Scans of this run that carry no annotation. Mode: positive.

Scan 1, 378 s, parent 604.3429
146.064 : 9; 192.070 : 9; 214.050 : 100; 215.053 : 14; 266.036 : 3; 355.268 : 10
356.270 : 3; 413.267 : 41; 414.272 : 11; 431.278 : 4

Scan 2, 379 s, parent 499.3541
124.043 : 6; 149.100 : 6; 187.039 : 4; 275.203 : 4; 333.243 : 12; 461.291 : 12
462.297 : 4; 479.318 : 4; 497.323 : 100; 497.803 : 18

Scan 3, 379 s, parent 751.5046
131.074 : 26; 132.077 : 12; 679.461 : 100; 680.466 : 33; 681.471 : 11

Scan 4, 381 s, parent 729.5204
103.079 : 15; 117.095 : 10; 131.074 : 100; 132.078 : 7; 175.136 : 7; 189.115 : 6

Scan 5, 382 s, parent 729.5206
103.080 : 16; 117.094 : 9; 131.074 : 100; 132.078 : 12; 175.137 : 6; 189.116 : 7

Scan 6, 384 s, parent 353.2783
81.072 : 4; 136.094 : 5; 179.037 : 100; 180.041 : 11; 195.069 : 5; 197.042 : 5
351.249 : 5

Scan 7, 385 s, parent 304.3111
91.059 : 100; 92.062 : 6; 212.240 : 100; 213.245 : 16

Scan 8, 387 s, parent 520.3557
86.101 : 5; 104.111 : 23; 125.003 : 7; 184.076 : 100; 185.080 : 7; 337.276 : 3
502.330 : 4

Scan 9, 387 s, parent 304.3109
91.058 : 100; 92.062 : 6; 212.240 : 99; 213.244 : 14

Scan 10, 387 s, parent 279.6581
79.059 : 7; 81.075 : 8; 86.101 : 14; 95.088 : 15; 104.111 : 39; 107.088 : 8
109.102 : 7; 112.994 : 29; 118.925 : 7; 125.002 : 28; 131.006 : 18; 136.936 : 18
139.035 : 10; 149.017 : 15; 149.136 : 8; 154.944 : 20; 162.949 : 18; 172.956 : 20
177.015 : 9; 180.961 : 31; 181.034 : 7; 184.077 : 100; 190.966 : 23; 193.977 : 14
198.968 : 16; 216.981 : 22; 228.977 : 7; 235.001 : 45

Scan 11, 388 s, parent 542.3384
86.100 : 4; 104.111 : 34; 121.106 : 3; 125.005 : 7; 146.985 : 10; 184.076 : 100
185.079 : 9; 258.113 : 5; 337.276 : 7; 483.251 : 60; 484.252 : 13; 526.330 : 5
539.305 : 4

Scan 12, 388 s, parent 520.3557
86.101 : 5; 104.111 : 21; 125.003 : 7; 184.076 : 100; 185.079 : 5; 502.328 : 3

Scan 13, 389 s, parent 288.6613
147.118 : 3; 184.078 : 4; 209.082 : 5; 233.083 : 100; 234.088 : 21

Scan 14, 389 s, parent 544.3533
86.102 : 8; 104.111 : 27; 125.005 : 6; 139.115 : 6; 146.984 : 14; 149.101 : 6
184.077 : 79; 185.079 : 8; 277.042 : 6; 281.108 : 6; 421.006 : 5; 421.123 : 100
422.128 : 17; 483.249 : 48; 484.252 : 11; 521.316 : 5; 526.340 : 8; 527.334 : 5
541.349 : 5; 542.332 : 9

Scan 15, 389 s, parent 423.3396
97.107 : 4; 105.072 : 4; 107.090 : 4; 109.105 : 6; 119.090 : 8; 121.105 : 5
123.049 : 4; 123.118 : 5; 135.118 : 4; 145.105 : 4; 149.100 : 100; 150.103 : 9
161.102 : 4; 163.154 : 4; 175.113 : 8; 187.114 : 5; 188.125 : 5; 189.131 : 31
190.134 : 8; 191.110 : 4; 201.129 : 8; 203.145 : 16; 245.153 : 4; 255.209 : 4
421.294 : 7

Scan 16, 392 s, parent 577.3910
95.089 : 3; 97.069 : 10; 109.069 : 13; 141.022 : 52; 147.120 : 5; 149.100 : 5
159.032 : 9; 159.119 : 4; 177.130 : 3; 203.146 : 8; 217.163 : 5; 229.160 : 4
231.177 : 5; 239.180 : 4; 253.196 : 8; 257.193 : 33; 258.197 : 7; 271.208 : 14
272.210 : 4; 299.240 : 4; 327.270 : 3; 365.322 : 16; 366.325 : 3; 383.333 : 100
384.336 : 29; 385.340 : 4; 401.344 : 26; 402.347 : 8

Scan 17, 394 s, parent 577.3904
95.088 : 10; 97.068 : 18; 109.068 : 21; 133.104 : 6; 135.120 : 7; 141.021 : 52
157.104 : 7; 159.031 : 8; 159.120 : 10; 161.132 : 6; 173.135 : 8; 175.152 : 6
185.135 : 9; 190.054 : 6; 253.193 : 8; 257.193 : 37; 258.197 : 7; 271.207 : 14
272.209 : 8; 285.224 : 7; 299.239 : 11; 365.324 : 16; 383.332 : 100; 384.337 : 40
401.343 : 44; 402.348 : 9; 431.361 : 6; 575.352 : 15

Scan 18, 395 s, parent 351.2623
93.075 : 7; 349.236 : 100

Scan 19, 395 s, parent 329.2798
67.060 : 17; 79.059 : 22; 81.075 : 65; 91.059 : 16; 93.074 : 40; 95.090 : 100
97.105 : 13; 105.073 : 19; 107.089 : 46; 109.105 : 84; 119.089 : 24; 121.105 : 50
123.120 : 29; 131.089 : 17; 133.105 : 28; 135.120 : 49; 137.136 : 15; 145.104 : 24
147.120 : 35; 149.137 : 24; 155.111 : 28; 159.121 : 16; 161.136 : 30; 163.151 : 12
173.134 : 19; 175.152 : 13; 261.224 : 44; 279.234 : 37

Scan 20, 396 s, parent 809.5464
131.073 : 61; 308.294 : 23; 351.253 : 27; 481.329 : 14; 737.505 : 100; 738.508 : 35

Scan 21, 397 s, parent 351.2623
107.089 : 6; 109.106 : 9; 123.048 : 100; 124.055 : 8; 135.121 : 7; 197.050 : 8
274.094 : 7; 305.253 : 7; 333.243 : 14; 349.236 : 48

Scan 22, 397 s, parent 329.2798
67.059 : 22; 79.059 : 21; 81.075 : 70; 91.058 : 17; 93.074 : 36; 95.089 : 100
97.105 : 18; 105.073 : 18; 107.090 : 36; 109.105 : 96; 119.089 : 26; 121.105 : 50
123.121 : 28; 131.089 : 24; 133.104 : 25; 135.121 : 45; 137.101 : 13; 137.135 : 15
139.115 : 16; 145.104 : 21; 147.120 : 20; 149.137 : 22; 155.111 : 22; 159.121 : 19
161.136 : 24; 173.124 : 16; 261.224 : 32; 279.234 : 21

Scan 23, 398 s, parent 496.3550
86.101 : 4; 104.111 : 23; 125.004 : 6; 184.076 : 100; 185.080 : 6; 258.112 : 3
313.276 : 4; 478.331 : 5

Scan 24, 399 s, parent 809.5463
131.074 : 65; 483.314 : 24; 737.505 : 100; 738.499 : 46

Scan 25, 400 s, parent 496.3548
86.101 : 6; 104.111 : 24; 125.003 : 6; 184.076 : 100; 185.080 : 6; 313.277 : 5
478.331 : 3

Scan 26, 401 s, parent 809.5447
103.080 : 14; 117.095 : 15; 131.075 : 42; 132.076 : 24; 349.237 : 15; 351.250 : 24
353.210 : 17; 427.314 : 27; 459.249 : 15; 481.328 : 24; 518.327 : 25; 737.501 : 100
738.507 : 46; 806.574 : 14; 807.503 : 30

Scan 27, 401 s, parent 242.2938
71.094 : 31; 85.106 : 100

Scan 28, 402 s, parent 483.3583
133.103 : 6; 149.100 : 10; 151.080 : 5; 201.167 : 6; 213.171 : 5; 277.220 : 6
313.277 : 6; 397.273 : 9; 446.281 : 5; 481.330 : 100

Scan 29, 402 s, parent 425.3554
85.034 : 5; 107.091 : 4; 119.088 : 4; 121.106 : 4; 135.120 : 7; 145.105 : 3
149.099 : 100; 150.103 : 11; 151.077 : 4; 161.137 : 3; 175.115 : 9; 187.114 : 4
189.131 : 31; 190.134 : 6; 191.110 : 4; 201.131 : 6; 203.146 : 8; 215.145 : 4
257.194 : 6; 335.191 : 7; 353.205 : 4

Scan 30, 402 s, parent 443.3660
93.073 : 4; 107.088 : 7; 109.103 : 5; 121.105 : 7; 123.119 : 6; 135.121 : 4
145.104 : 7; 147.120 : 6; 149.099 : 100; 149.134 : 4; 150.103 : 18; 151.078 : 11
159.119 : 5; 161.136 : 5; 165.094 : 28; 171.119 : 4; 174.108 : 4; 175.116 : 11
187.151 : 4; 188.122 : 4; 189.130 : 50; 190.134 : 10; 191.108 : 7; 199.152 : 4
203.146 : 25; 213.168 : 5; 423.326 : 7; 425.340 : 13

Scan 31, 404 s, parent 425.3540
85.036 : 4; 105.074 : 3; 109.105 : 5; 121.104 : 7; 123.119 : 3; 131.090 : 3
135.121 : 5; 147.120 : 4; 149.099 : 100; 149.138 : 5; 150.102 : 8; 151.078 : 5
159.118 : 3; 163.116 : 3; 175.114 : 14; 187.114 : 5; 189.131 : 40; 190.132 : 8
203.145 : 12; 215.146 : 6; 309.260 : 3; 335.195 : 3

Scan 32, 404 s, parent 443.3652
81.074 : 6; 109.104 : 5; 121.104 : 4; 123.121 : 4; 133.106 : 6; 135.121 : 5
147.118 : 6; 149.099 : 100; 149.137 : 4; 150.103 : 14; 151.079 : 16; 151.117 : 3
159.120 : 11; 163.115 : 5; 165.094 : 11; 173.136 : 4; 174.107 : 6; 175.114 : 16
176.120 : 4; 189.130 : 64; 190.135 : 16; 191.109 : 7; 203.146 : 19; 204.147 : 3
215.143 : 3; 423.320 : 4; 425.344 : 12; 426.345 : 3

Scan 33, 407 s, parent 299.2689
67.060 : 21; 69.075 : 20; 79.058 : 21; 81.075 : 75; 83.090 : 46; 93.074 : 40
95.090 : 100; 97.069 : 19; 97.105 : 50; 105.073 : 31; 107.089 : 43; 109.105 : 73
119.089 : 29; 121.105 : 54; 123.120 : 27; 125.100 : 12; 133.105 : 48; 135.121 : 58
137.100 : 13; 137.136 : 18; 147.120 : 44; 149.136 : 39; 161.136 : 33; 163.153 : 24
175.151 : 25; 189.168 : 13; 245.229 : 24; 263.241 : 23

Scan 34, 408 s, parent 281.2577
67.059 : 20; 69.075 : 24; 79.059 : 16; 81.074 : 64; 83.090 : 49; 91.059 : 24
93.074 : 40; 95.090 : 100; 97.069 : 12; 97.106 : 41; 105.075 : 39; 107.089 : 54
109.105 : 64; 111.085 : 14; 119.090 : 45; 121.105 : 38; 123.120 : 27; 133.105 : 51
135.120 : 35; 137.136 : 15; 147.120 : 44; 149.137 : 25; 161.136 : 23; 163.152 : 12
165.131 : 12; 175.151 : 16; 235.002 : 17; 245.230 : 16

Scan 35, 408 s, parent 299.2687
67.060 : 10; 69.075 : 25; 79.060 : 16; 81.074 : 60; 83.090 : 40; 91.058 : 16
93.074 : 36; 95.090 : 100; 97.069 : 13; 97.106 : 35; 105.074 : 26; 107.090 : 45
109.105 : 53; 111.084 : 10; 119.090 : 31; 121.105 : 45; 123.121 : 20; 133.104 : 42
135.121 : 27; 137.136 : 11; 147.120 : 30; 149.136 : 29; 161.135 : 20; 163.151 : 19
175.151 : 16; 189.167 : 10; 245.229 : 10; 263.239 : 10

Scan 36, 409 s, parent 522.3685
86.101 : 3; 104.111 : 24; 125.003 : 4; 131.074 : 6; 184.077 : 100; 185.081 : 5
258.113 : 3; 339.293 : 5; 504.349 : 5

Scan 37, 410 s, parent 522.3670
86.102 : 3; 104.111 : 23; 117.095 : 3; 125.004 : 6; 131.074 : 8; 184.076 : 100
185.080 : 7; 258.113 : 4; 339.291 : 6; 504.347 : 4; 522.360 : 18

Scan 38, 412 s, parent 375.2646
95.090 : 4; 109.105 : 6; 123.047 : 5; 123.083 : 5; 137.064 : 5; 149.062 : 5
149.136 : 3; 150.071 : 4; 151.079 : 100; 152.082 : 8; 163.081 : 9; 177.095 : 12
189.095 : 3; 191.110 : 24; 192.111 : 3; 193.163 : 3; 203.114 : 5; 205.123 : 8
337.208 : 3

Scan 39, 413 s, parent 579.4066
95.089 : 6; 109.105 : 6; 123.120 : 6; 133.104 : 6; 135.120 : 9; 141.022 : 46
147.119 : 13; 149.136 : 8; 159.032 : 10; 161.136 : 10; 179.183 : 9; 187.150 : 12
201.166 : 10; 203.184 : 9; 205.161 : 7; 205.198 : 6; 215.184 : 8; 241.199 : 22
255.213 : 20; 257.227 : 6; 259.209 : 14; 283.245 : 8; 301.256 : 7; 367.338 : 100
368.342 : 35; 385.348 : 60; 386.351 : 19; 577.361 : 12

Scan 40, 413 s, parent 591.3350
180.105 : 32; 181.109 : 3; 299.141 : 3; 301.157 : 100; 302.160 : 17; 303.172 : 15
304.176 : 3; 466.234 : 18; 467.239 : 5

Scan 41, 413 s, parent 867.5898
117.094 : 37; 131.074 : 100; 132.076 : 29; 795.543 : 84; 796.543 : 28

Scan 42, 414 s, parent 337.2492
123.048 : 100; 124.053 : 8; 137.064 : 7; 149.063 : 5; 180.103 : 4; 277.218 : 6
301.158 : 5; 305.212 : 13; 319.194 : 5

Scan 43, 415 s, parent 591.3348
180.105 : 38; 181.108 : 5; 299.142 : 5; 301.157 : 100; 302.160 : 21; 303.172 : 19
304.177 : 4; 466.235 : 23; 467.238 : 6

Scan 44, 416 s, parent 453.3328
93.072 : 14; 115.041 : 100; 119.088 : 15; 132.105 : 14; 135.121 : 16; 137.063 : 34
147.121 : 15; 149.098 : 14; 151.081 : 16; 163.151 : 14; 165.095 : 41; 187.155 : 16
205.125 : 21

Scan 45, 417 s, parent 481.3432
104.110 : 6; 109.105 : 6; 137.135 : 7; 149.101 : 9; 159.122 : 7; 165.095 : 11
184.077 : 16; 187.039 : 42; 224.093 : 6; 236.078 : 5; 293.274 : 6; 317.245 : 100
318.252 : 23; 331.221 : 6; 479.267 : 5; 479.317 : 6

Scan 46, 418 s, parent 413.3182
81.076 : 7; 85.033 : 7; 95.091 : 6; 105.073 : 6; 107.089 : 9; 109.106 : 13
119.088 : 7; 121.070 : 6; 121.106 : 10; 133.104 : 12; 135.082 : 6; 135.121 : 18
137.063 : 100; 138.066 : 17; 147.119 : 11; 149.098 : 7; 149.136 : 6; 151.077 : 6
163.077 : 19; 163.154 : 6; 175.079 : 10; 175.150 : 5; 177.094 : 70; 177.166 : 6
178.097 : 7; 189.093 : 10; 191.110 : 28; 203.113 : 10

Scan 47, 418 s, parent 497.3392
123.120 : 23; 184.077 : 33; 231.036 : 36; 462.273 : 30; 495.304 : 100; 495.341 : 79

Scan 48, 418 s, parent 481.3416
104.110 : 12; 109.106 : 19; 133.106 : 13; 149.103 : 12; 159.121 : 17; 165.096 : 22
173.132 : 10; 180.072 : 11; 187.040 : 38; 224.094 : 80; 231.144 : 10; 236.078 : 13
280.152 : 14; 292.152 : 11; 315.236 : 19; 317.246 : 100; 318.246 : 32; 425.341 : 10
445.282 : 10

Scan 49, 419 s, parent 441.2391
70.072 : 8; 81.075 : 9; 91.060 : 9; 105.075 : 13; 107.090 : 13; 109.106 : 12
119.089 : 14; 121.110 : 13; 135.117 : 8; 144.085 : 24; 145.105 : 10; 147.119 : 22
149.100 : 100; 150.099 : 10; 159.117 : 12; 161.136 : 15; 163.119 : 10; 165.094 : 20
173.136 : 12; 175.113 : 16; 187.114 : 10; 189.130 : 65; 203.146 : 25; 355.214 : 12
423.319 : 8; 439.275 : 8

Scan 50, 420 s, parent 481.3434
149.100 : 67; 151.114 : 23; 165.094 : 94; 177.094 : 23; 184.077 : 29; 187.038 : 43
189.129 : 20; 197.083 : 20; 219.143 : 23; 224.093 : 96; 315.230 : 32; 317.251 : 100
318.247 : 22; 479.289 : 30; 479.330 : 20

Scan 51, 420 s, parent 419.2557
81.073 : 8; 95.089 : 9; 107.090 : 9; 109.105 : 16; 119.091 : 8; 123.120 : 14
147.121 : 10; 149.134 : 11; 151.078 : 10; 154.065 : 8; 161.133 : 8; 169.089 : 8
171.082 : 10; 177.097 : 8; 181.088 : 11; 191.073 : 12; 195.104 : 9; 197.084 : 100
198.085 : 8; 199.082 : 8; 201.166 : 10; 203.110 : 9; 217.088 : 10; 219.107 : 9
231.105 : 20; 232.112 : 7; 235.098 : 12; 399.329 : 13

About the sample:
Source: Mus musculus
Acquired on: impact
Material: feces
Infection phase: post
Extract: 50% methanol
Method: LC-MS C18 positive ESI, maXis Impact
Health: healthy
Latitude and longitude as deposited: 32.84 N, 117.26 W
Treatment: uninfected control
Time: day 49 post-infection
